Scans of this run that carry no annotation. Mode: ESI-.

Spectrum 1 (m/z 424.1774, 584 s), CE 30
61.988,11; 80.965,6; 82.961,5; 125.881,3; 158.129,4; 202.079,100; 203.086,54; 339.198,17; 364.785,4

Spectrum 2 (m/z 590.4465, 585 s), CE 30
84.881,1; 94.981,1; 96.960,1; 135.945,3; 202.055,2; 202.079,31; 203.086,17; 229.086,1; 256.235,1; 281.248,2
311.170,3; 325.185,4; 325.326,1; 339.199,4; 350.236,3; 378.234,1; 392.245,1; 590.447,100

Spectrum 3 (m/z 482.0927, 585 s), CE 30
51.908,3; 76.038,3; 135.945,3; 201.071,4; 202.079,100; 202.977,5; 203.086,57; 222.079,3; 254.322,3; 339.204,4

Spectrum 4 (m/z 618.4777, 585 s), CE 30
202.079,100; 202.102,5; 203.086,53; 359.753,3; 427.046,3; 618.474,42

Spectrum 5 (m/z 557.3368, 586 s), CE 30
61.927,4; 61.988,4; 70.984,1; 71.051,1; 80.965,2; 96.960,3; 135.946,3; 137.940,2; 202.055,2; 202.079,39
203.086,21; 270.972,1; 278.946,2; 325.184,2; 339.198,4; 473.282,3; 557.335,100

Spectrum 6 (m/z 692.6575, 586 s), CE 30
202.079,100; 202.102,6; 203.087,47

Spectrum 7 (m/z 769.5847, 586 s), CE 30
202.056,4; 202.079,100; 203.086,48; 211.021,2; 236.983,3; 255.234,11; 295.264,5

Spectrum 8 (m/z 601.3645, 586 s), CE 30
80.965,4; 85.961,2; 91.057,2; 96.960,4; 135.945,4; 138.937,2; 201.073,2; 202.055,3; 202.079,57; 203.051,2
203.086,24; 281.249,2; 297.240,2; 301.217,2; 325.185,5; 339.199,5; 442.373,1; 601.359,100

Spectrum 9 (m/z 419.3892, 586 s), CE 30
61.988,4; 202.079,100; 203.087,45; 219.112,3; 232.925,3; 310.259,3; 419.390,12

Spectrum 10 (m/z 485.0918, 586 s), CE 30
57.075,3; 131.993,3; 135.945,3; 146.193,3; 166.062,4; 180.078,5; 200.051,6; 202.079,100; 203.086,45; 223.012,3
224.068,11; 234.736,3; 463.955,3

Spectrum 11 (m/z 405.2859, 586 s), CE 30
80.965,14; 96.960,3; 165.857,3; 202.055,5; 202.079,100; 203.086,58

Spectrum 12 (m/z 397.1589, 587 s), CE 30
61.989,7; 96.960,6; 201.069,3; 202.056,6; 202.079,100; 203.086,52; 293.268,3; 308.765,4; 339.198,14; 397.160,6

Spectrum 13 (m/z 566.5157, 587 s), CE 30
135.945,3; 201.071,6; 202.079,100; 203.086,53; 339.203,4; 431.822,3; 566.518,7

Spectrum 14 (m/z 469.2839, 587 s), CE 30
58.964,3; 61.988,5; 82.899,3; 115.048,3; 202.079,100; 202.102,5; 203.086,55; 235.905,4; 270.216,3; 284.318,3
469.284,59

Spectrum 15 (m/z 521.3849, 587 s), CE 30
88.076,3; 135.945,5; 163.113,11; 196.030,3; 201.072,3; 202.079,100; 203.086,49; 261.959,3; 434.418,3; 434.500,3
477.394,4

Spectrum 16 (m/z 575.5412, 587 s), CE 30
119.958,2; 154.171,3; 202.055,5; 202.079,100; 202.102,5; 203.086,47; 281.250,15; 282.254,3; 335.843,3; 353.131,3
504.959,3; 564.410,3

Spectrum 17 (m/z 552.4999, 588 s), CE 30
78.087,3; 200.251,4; 201.073,3; 202.057,4; 202.079,100; 203.086,49; 255.232,3; 261.224,4

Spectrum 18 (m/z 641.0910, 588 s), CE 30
104.867,3; 202.057,3; 202.079,100; 203.048,2; 203.086,55; 217.120,3; 320.956,3

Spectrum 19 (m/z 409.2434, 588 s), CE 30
53.904,3; 119.018,3; 135.945,5; 187.061,3; 201.069,3; 202.079,100; 203.031,2; 203.086,52; 221.031,5; 294.910,3
325.184,6; 391.232,6

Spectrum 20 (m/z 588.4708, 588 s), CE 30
202.055,5; 202.079,100; 203.086,51; 213.805,2; 242.878,3; 322.224,3; 588.464,15

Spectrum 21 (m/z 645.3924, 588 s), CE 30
85.082,3; 202.055,6; 202.079,100; 203.086,41; 312.917,2; 339.199,8; 627.518,5; 645.383,25

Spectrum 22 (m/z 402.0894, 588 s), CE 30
61.988,18; 79.957,12; 80.965,9; 94.981,11; 96.960,73; 119.017,7; 121.029,16; 153.981,12; 196.028,42; 202.079,74
203.086,39; 313.072,10; 339.199,63; 342.032,11; 359.035,10; 360.042,50; 384.077,9; 402.089,100

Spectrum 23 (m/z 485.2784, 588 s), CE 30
134.155,3; 180.077,4; 200.051,5; 202.079,100; 202.102,4; 203.086,57; 224.068,13; 277.144,4; 330.685,3; 343.289,3
485.279,41

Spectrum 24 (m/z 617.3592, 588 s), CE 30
133.126,2; 155.811,3; 202.055,5; 202.079,100; 202.102,5; 203.086,48; 316.135,3; 327.027,2; 339.202,4; 361.261,3
491.090,3; 613.293,3; 617.359,18

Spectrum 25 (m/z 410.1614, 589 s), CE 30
118.992,3; 128.093,3; 202.055,6; 202.079,100; 203.086,47; 250.828,3; 325.184,15; 326.188,3; 391.230,7

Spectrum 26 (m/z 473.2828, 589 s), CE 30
61.989,2; 80.965,1; 94.981,1; 96.959,1; 166.062,1; 202.079,12; 203.086,6; 339.202,2; 473.282,100

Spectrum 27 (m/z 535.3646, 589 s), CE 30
61.989,3; 163.113,11; 202.055,6; 202.079,100; 202.102,6; 203.086,54; 283.268,3; 339.199,3; 362.358,3; 370.861,3
491.377,4

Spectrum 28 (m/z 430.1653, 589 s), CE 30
90.083,3; 96.960,4; 98.957,4; 165.068,3; 191.989,3; 202.055,6; 202.079,100; 203.086,50; 276.868,4; 283.280,3
375.464,3

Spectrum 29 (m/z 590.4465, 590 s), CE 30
80.965,1; 135.945,2; 137.940,1; 201.070,3; 202.079,54; 203.086,27; 229.088,1; 281.250,2; 297.244,2; 311.171,2
325.184,7; 339.199,5; 350.236,2; 590.446,100

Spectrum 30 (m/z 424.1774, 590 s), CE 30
61.988,8; 80.965,3; 82.961,4; 105.046,2; 202.079,100; 203.087,53; 339.201,14

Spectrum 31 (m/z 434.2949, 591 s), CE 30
202.079,100; 203.086,52

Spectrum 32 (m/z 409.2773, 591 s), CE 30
119.018,2; 135.945,4; 202.059,2; 202.079,100; 203.086,57; 325.185,9; 391.233,7; 409.279,10

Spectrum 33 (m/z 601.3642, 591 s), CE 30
78.030,2; 80.965,6; 96.960,3; 135.945,4; 137.941,2; 202.079,75; 203.086,41; 302.219,2; 311.169,2; 325.183,9
326.186,2; 339.199,5; 459.562,2; 601.359,100

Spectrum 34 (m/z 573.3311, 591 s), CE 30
201.073,2; 202.079,100; 203.086,48; 573.332,18

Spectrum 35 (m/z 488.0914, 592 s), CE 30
166.063,3; 200.050,4; 202.055,5; 202.079,100; 203.086,56; 212.068,2; 224.068,7; 227.066,3; 245.160,2

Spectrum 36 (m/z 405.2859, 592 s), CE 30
80.965,10; 96.961,2; 106.021,2; 194.238,2; 201.072,2; 202.079,100; 203.086,56; 247.017,2

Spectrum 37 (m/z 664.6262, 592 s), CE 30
201.071,3; 202.079,100; 203.086,55; 339.201,3

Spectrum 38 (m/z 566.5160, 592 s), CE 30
202.079,100; 203.086,53; 519.877,2

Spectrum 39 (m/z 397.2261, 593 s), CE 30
59.014,1; 61.988,9; 80.965,1; 83.050,1; 96.960,5; 135.945,1; 137.940,1; 155.084,1; 202.079,21; 203.086,10
224.091,1; 242.103,2; 311.168,1; 312.172,1; 339.199,16; 340.201,2; 351.362,1; 397.226,100

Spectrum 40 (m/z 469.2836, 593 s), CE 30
61.989,4; 201.070,3; 202.059,2; 202.079,100; 203.086,52; 238.151,2; 246.224,2; 469.284,49

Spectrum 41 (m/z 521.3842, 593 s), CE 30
66.084,2; 163.113,6; 201.072,3; 202.058,2; 202.079,100; 203.086,46; 325.185,2; 477.400,3

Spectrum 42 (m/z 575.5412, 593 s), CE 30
202.079,100; 203.086,45; 281.250,9; 452.313,2

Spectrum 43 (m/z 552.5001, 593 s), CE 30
133.066,3; 201.072,3; 202.059,2; 202.079,100; 203.086,46; 261.222,4; 552.502,5

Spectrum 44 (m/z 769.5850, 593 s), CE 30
87.053,2; 202.057,2; 202.079,100; 203.086,53; 255.234,7; 295.266,5; 339.197,2

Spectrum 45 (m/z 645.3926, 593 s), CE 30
136.876,2; 156.943,2; 171.938,2; 202.079,100; 203.087,56; 339.200,6; 454.234,2; 627.517,3; 645.385,24

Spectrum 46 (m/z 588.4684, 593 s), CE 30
201.070,3; 202.079,100; 203.086,49; 266.254,2; 539.468,2; 588.463,9

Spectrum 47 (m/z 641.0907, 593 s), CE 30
202.079,100; 203.086,50; 438.126,2

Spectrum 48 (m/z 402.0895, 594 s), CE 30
61.988,17; 79.957,12; 80.965,5; 94.981,8; 96.960,61; 121.029,17; 153.982,9; 196.028,38; 202.079,100; 203.086,49
313.072,8; 314.074,5; 339.199,54; 342.032,10; 359.033,10; 360.042,43; 384.079,8; 402.089,85

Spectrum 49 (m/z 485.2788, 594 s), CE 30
139.036,2; 180.079,3; 200.051,3; 202.079,100; 203.086,50; 224.068,8; 350.697,2; 398.954,2; 485.278,24

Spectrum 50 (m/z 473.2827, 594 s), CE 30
61.988,2; 80.966,1; 94.981,1; 135.945,1; 166.062,1; 194.057,1; 202.079,16; 203.086,8; 339.201,2; 473.282,100

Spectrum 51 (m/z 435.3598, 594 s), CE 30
174.872,2; 201.071,3; 202.079,100; 203.087,42; 389.352,7; 417.350,3; 435.361,7

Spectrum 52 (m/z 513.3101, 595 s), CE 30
57.035,5; 61.988,5; 96.960,3; 129.055,2; 133.066,1; 135.945,3; 137.941,2; 184.938,1; 200.912,1; 202.079,35
202.102,2; 202.907,1; 203.086,16; 240.135,2; 249.049,2; 339.202,9; 361.889,1; 513.310,100

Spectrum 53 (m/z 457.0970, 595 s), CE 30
61.989,3; 180.137,3; 202.079,100; 203.086,53; 339.200,5

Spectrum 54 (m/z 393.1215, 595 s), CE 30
54.977,3; 129.065,3; 197.869,3; 202.079,100; 203.086,44

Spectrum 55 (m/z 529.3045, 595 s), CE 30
125.054,3; 201.072,5; 202.079,100; 203.086,56; 529.305,32

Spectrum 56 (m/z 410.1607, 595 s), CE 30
61.988,4; 135.945,4; 195.873,3; 202.079,100; 203.086,49; 316.320,3; 325.183,15; 391.232,5

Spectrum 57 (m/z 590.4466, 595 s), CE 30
95.976,1; 135.946,2; 202.056,2; 202.079,35; 203.087,19; 255.233,1; 281.247,2; 311.169,2; 325.185,6; 339.201,5
350.236,3; 351.237,1; 361.012,1; 411.363,1; 590.446,100

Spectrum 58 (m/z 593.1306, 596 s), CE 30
101.948,3; 121.030,11; 202.079,100; 203.086,54; 209.046,7; 242.301,2; 281.249,4; 339.198,5; 489.963,3

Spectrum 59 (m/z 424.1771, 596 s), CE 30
61.989,8; 65.965,3; 80.965,4; 82.961,5; 135.946,5; 195.773,3; 202.055,6; 202.079,100; 202.102,5; 203.087,48
339.200,19; 340.202,4; 343.215,3

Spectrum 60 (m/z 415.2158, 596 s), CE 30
152.987,11; 201.068,3; 202.079,100; 203.086,56; 238.749,3; 239.173,3; 261.223,8; 268.256,3; 413.286,3; 415.218,4

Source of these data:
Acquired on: Thermo Orbitrap Exploris 120
Preparation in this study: Cells scraped in cold 80% methanol, sonicated, dried under nitrogen, reconstituted; HILIC (BEH Amide) negative-mode Orbitrap Exploris 120, m/z 70-1050, MS2 HCD; pooled QC injected every 10 runs.
Study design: Untargeted metabolomics of wild-type and CRISPR TIGAR-knockout HT-29 Cl.16E goblet-like colon cells grown in bicarbonate-free DMEM with dialyzed serum. The design compares knockout with wild type, three biological replicates each, to see effects on the pentose phosphate pathway.
Run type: pooled QC
Sample: chromatography: HILIC; ACQUITY UPLC BEH Amide (150 x 2.1 mm, 1.7 μm); material: Tumor cells
Data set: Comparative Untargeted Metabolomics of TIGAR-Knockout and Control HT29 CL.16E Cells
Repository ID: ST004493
